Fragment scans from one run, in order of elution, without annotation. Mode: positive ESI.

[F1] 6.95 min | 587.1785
MAIN PEAKS, above 25% of base peak: 253.050; 295.060; 271.060; 349.105; 221.023 | OTHER PEAKS, below 25%: 393.098; 351.089; 369.097; 239.035; 235.039; 218.981; 51.912; 68.989; 91.953; 62.929

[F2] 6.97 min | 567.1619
MAIN PEAKS, above 25% of base peak: 233.033; 251.043; 231.054; 329.090; 349.079; 287.081; 275.045; 215.023; 347.104; 331.071 | OTHER PEAKS, below 25%: 391.090; 373.081; 213.043; 293.055; 285.101; 311.080; 249.067; 267.090; 161.955; 192.990; 187.030; 258.825; 125.045; 158.094

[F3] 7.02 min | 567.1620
MAIN PEAKS, above 25% of base peak: 233.033; 251.044; 231.055; 329.092; 287.080; 275.044; 349.080; 347.101 | OTHER PEAKS, below 25%: 293.055; 215.024; 213.043; 391.091; 373.080; 134.997; 313.062; 331.069; 285.104; 311.081; 103.096; 349.730; 490.013; 514.686; 440.507; 149.968; 527.678; 96.854

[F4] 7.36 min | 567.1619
MAIN PEAKS, above 25% of base peak: 233.033; 251.045; 231.054; 329.090; 287.081; 275.043; 347.101; 349.082; 391.090 | OTHER PEAKS, below 25%: 215.023; 373.080; 293.054; 189.043; 213.043; 331.071; 205.039; 307.071; 209.031; 289.058; 191.022; 218.250; 305.090; 225.225; 79.104; 116.987; 112.121; 110.050; 85.079

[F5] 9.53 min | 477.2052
MAIN PEAKS, above 25% of base peak: 299.091; 317.102 | OTHER PEAKS, below 25%: 84.960; 289.107; 281.081; 271.097; 220.059; 317.066; 407.889; 369.066

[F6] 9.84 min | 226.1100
MAIN PEAKS, above 25% of base peak: 180.066; 208.133; 180.012; 180.113; 208.079; 156.995; 175.006 | OTHER PEAKS, below 25%: 168.965; 155.131; 57.071; 54.986

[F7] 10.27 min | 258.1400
MAIN PEAKS, above 25% of base peak: 240.123; 125.060 | OTHER PEAKS, below 25%: 194.118; 212.128; 150.092; 222.113; 170.081; 168.102; 178.087; 168.066; 128.071; 152.071; 116.071

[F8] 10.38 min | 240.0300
MAIN PEAKS, above 25% of base peak: 240.032; 222.022 | OTHER PEAKS, below 25%: 194.027; 222.112; 177.066; 204.012; 136.076; 137.079; 223.072; 212.127; 192.031; 184.085; 98.061; 124.040; 138.082; 94.030; 167.178; 150.055; 189.221; 180.011; 173.052; 171.029; 181.076; 176.016

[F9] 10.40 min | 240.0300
MAIN PEAKS, above 25% of base peak: 240.032; 222.022 | OTHER PEAKS, below 25%: 194.027; 222.113; 177.066; 204.012; 136.076; 137.079; 138.082; 212.129; 180.011; 168.066; 167.061; 194.081; 194.117; 94.030

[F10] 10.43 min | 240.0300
MAIN PEAKS, above 25% of base peak: 240.032; 222.022 | OTHER PEAKS, below 25%: 194.027; 222.113; 177.066; 204.012; 181.076; 136.076; 180.011; 167.060; 150.092; 125.060; 172.149; 176.015; 194.081; 88.118

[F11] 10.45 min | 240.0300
MAIN PEAKS, above 25% of base peak: 240.032; 194.027 | OTHER PEAKS, below 25%: 222.022; 222.112; 177.066; 204.012; 136.076; 94.029; 181.075; 223.071; 167.060; 137.079; 180.011; 222.078

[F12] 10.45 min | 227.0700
MAIN PEAKS, above 25% of base peak: 210.040; 182.045 | OTHER PEAKS, below 25%: 164.034; 209.129; 125.071; 138.019; 209.056; 86.097

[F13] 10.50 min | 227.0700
MAIN PEAKS, above 25% of base peak: 210.040; 182.045 | OTHER PEAKS, below 25%: 164.034; 209.129; 138.019; 125.071; 209.056

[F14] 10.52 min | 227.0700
MAIN PEAKS, above 25% of base peak: 210.040; 182.045 | OTHER PEAKS, below 25%: 164.034; 209.129; 138.019; 125.071; 209.056

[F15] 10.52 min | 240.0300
MAIN PEAKS, above 25% of base peak: 240.032; 222.022; 194.027 | OTHER PEAKS, below 25%: 204.011; 222.113; 177.066; 136.076; 137.079; 176.016; 181.075; 184.087; 150.091; 180.066

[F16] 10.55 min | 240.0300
MAIN PEAKS, above 25% of base peak: 240.032; 222.022; 194.027; 204.011 | OTHER PEAKS, below 25%: 222.113; 177.066; 136.076; 138.082; 181.076; 222.077; 103.039; 137.079; 184.085; 176.016; 125.060; 183.085; 151.075

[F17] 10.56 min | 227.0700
MAIN PEAKS, above 25% of base peak: 210.040; 182.045 | OTHER PEAKS, below 25%: 164.034; 209.129; 138.019; 209.056

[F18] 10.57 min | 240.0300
MAIN PEAKS, above 25% of base peak: 240.032; 222.022; 194.027; 204.011 | OTHER PEAKS, below 25%: 222.112; 177.066; 136.076; 181.076; 167.060; 138.081; 176.016; 184.086; 137.080; 94.029; 125.060; 194.080

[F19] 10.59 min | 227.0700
MAIN PEAKS, above 25% of base peak: 210.040; 182.045 | OTHER PEAKS, below 25%: 164.034; 209.129; 138.019; 125.071; 209.055

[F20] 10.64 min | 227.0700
MAIN PEAKS, above 25% of base peak: 210.040; 182.045 | OTHER PEAKS, below 25%: 164.034; 209.129; 125.071; 138.019; 86.097; 166.050

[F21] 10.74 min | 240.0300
MAIN PEAKS, above 25% of base peak: 240.033; 222.022; 194.027; 204.011 | OTHER PEAKS, below 25%: 222.112; 136.076; 138.081; 177.066; 137.079; 167.060; 184.087; 176.016; 94.029; 181.076

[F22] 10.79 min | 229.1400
MAIN PEAKS, above 25% of base peak: 172.006; 183.022 | OTHER PEAKS, below 25%: 95.086; 212.038; 229.143; 211.131; 193.122; 181.097; 127.039; 211.017

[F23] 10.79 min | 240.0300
MAIN PEAKS, above 25% of base peak: 240.032; 222.022; 194.027; 204.012 | OTHER PEAKS, below 25%: 222.113; 136.076; 177.066; 137.079; 94.029; 181.075

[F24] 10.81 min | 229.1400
MAIN PEAKS, above 25% of base peak: 172.006; 183.022; 95.086 | OTHER PEAKS, below 25%: 212.038; 211.132; 229.143; 193.122; 181.097; 211.017; 127.039

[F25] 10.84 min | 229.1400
MAIN PEAKS, above 25% of base peak: 172.006; 183.022 | OTHER PEAKS, below 25%: 95.086; 212.038; 211.133; 229.143; 193.122; 181.097; 127.039; 211.018

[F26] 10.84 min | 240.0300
MAIN PEAKS, above 25% of base peak: 222.022; 194.027; 240.033; 204.012 | OTHER PEAKS, below 25%: 222.112; 177.066; 198.022

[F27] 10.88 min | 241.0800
MAIN PEAKS, above 25% of base peak: 162.055 | OTHER PEAKS, below 25%: 180.066; 224.055; 138.018; 206.045

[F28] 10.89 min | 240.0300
MAIN PEAKS, above 25% of base peak: 222.022; 194.027; 240.032; 204.011 | OTHER PEAKS, below 25%: 222.112; 177.066; 103.039; 166.032; 198.022

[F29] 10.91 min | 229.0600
MAIN PEAKS, above 25% of base peak: 172.006; 183.022 | OTHER PEAKS, below 25%: 212.038; 95.086; 181.097; 211.017

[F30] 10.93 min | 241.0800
MAIN PEAKS, above 25% of base peak: 162.055 | OTHER PEAKS, below 25%: 180.066; 224.055; 138.019

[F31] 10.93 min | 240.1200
MAIN PEAKS, above 25% of base peak: 222.022; 194.027; 204.012 | OTHER PEAKS, below 25%: 222.112; 240.123; 177.066; 198.022; 138.055; 103.039; 125.060; 176.017

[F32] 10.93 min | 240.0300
MAIN PEAKS, above 25% of base peak: 222.022; 194.027; 240.033; 204.012; 222.112 | OTHER PEAKS, below 25%: 177.065; 138.055; 194.117

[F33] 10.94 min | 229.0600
MAIN PEAKS, above 25% of base peak: 172.006; 183.022 | OTHER PEAKS, below 25%: 212.038; 95.086; 211.017

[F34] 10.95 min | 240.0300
MAIN PEAKS, above 25% of base peak: 222.022; 240.032; 194.027; 204.012; 222.112 | OTHER PEAKS, below 25%: 177.066; 181.076; 138.055; 198.022

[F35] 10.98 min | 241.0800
MAIN PEAKS, above 25% of base peak: 162.055 | OTHER PEAKS, below 25%: 180.066; 224.055; 138.019

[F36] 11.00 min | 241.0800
MAIN PEAKS, above 25% of base peak: 162.055 | OTHER PEAKS, below 25%: 180.066; 224.055; 138.019

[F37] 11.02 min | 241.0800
MAIN PEAKS, above 25% of base peak: 162.055 | OTHER PEAKS, below 25%: 180.066; 224.055; 206.045

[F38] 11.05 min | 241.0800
MAIN PEAKS, above 25% of base peak: 162.055 | OTHER PEAKS, below 25%: 180.066; 224.055; 138.019

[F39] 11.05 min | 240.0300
MAIN PEAKS, above 25% of base peak: 240.032; 222.022; 194.027 | OTHER PEAKS, below 25%: 204.011; 222.113; 177.066; 181.076; 198.022

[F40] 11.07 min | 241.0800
MAIN PEAKS, above 25% of base peak: 162.055 | OTHER PEAKS, below 25%: 180.066; 224.055; 138.019

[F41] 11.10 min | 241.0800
MAIN PEAKS, above 25% of base peak: 162.055 | OTHER PEAKS, below 25%: 180.066; 224.055; 206.045

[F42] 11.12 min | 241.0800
MAIN PEAKS, above 25% of base peak: 162.055 | OTHER PEAKS, below 25%: 180.066; 224.055

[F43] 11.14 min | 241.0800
MAIN PEAKS, above 25% of base peak: 162.055 | OTHER PEAKS, below 25%: 180.066; 224.055; 138.019

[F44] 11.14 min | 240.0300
MAIN PEAKS, above 25% of base peak: 240.033; 222.022; 194.027 | OTHER PEAKS, below 25%: 177.066; 204.011; 222.113; 181.077; 180.012; 198.023; 194.081

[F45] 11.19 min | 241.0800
MAIN PEAKS, above 25% of base peak: 162.055 | OTHER PEAKS, below 25%: 180.066; 224.056

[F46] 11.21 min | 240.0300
MAIN PEAKS, above 25% of base peak: 240.032; 194.027; 222.022 | OTHER PEAKS, below 25%: 177.066; 204.012; 181.076; 222.112

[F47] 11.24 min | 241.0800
MAIN PEAKS, above 25% of base peak: 162.055 | OTHER PEAKS, below 25%: 180.066; 224.055; 138.019; 206.045

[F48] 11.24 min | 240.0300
MAIN PEAKS, above 25% of base peak: 240.033; 194.027; 222.022; 204.012 | OTHER PEAKS, below 25%: 177.066; 181.076; 194.082; 222.112

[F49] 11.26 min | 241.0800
MAIN PEAKS, above 25% of base peak: 162.055 | OTHER PEAKS, below 25%: 180.066; 224.055; 138.019

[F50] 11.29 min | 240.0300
MAIN PEAKS, above 25% of base peak: 194.027; 222.022; 240.032; 204.012 | OTHER PEAKS, below 25%: 181.076; 222.113; 194.081; 177.066; 198.103

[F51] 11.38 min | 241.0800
MAIN PEAKS, above 25% of base peak: 162.055 | OTHER PEAKS, below 25%: 180.066; 224.055; 138.019; 206.045

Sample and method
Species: Streptomyces coelicolor
MS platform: Diones UltiMate 3000
Preparation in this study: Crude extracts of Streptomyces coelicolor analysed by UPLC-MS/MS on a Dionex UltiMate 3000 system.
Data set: Streptomyces data August 2019
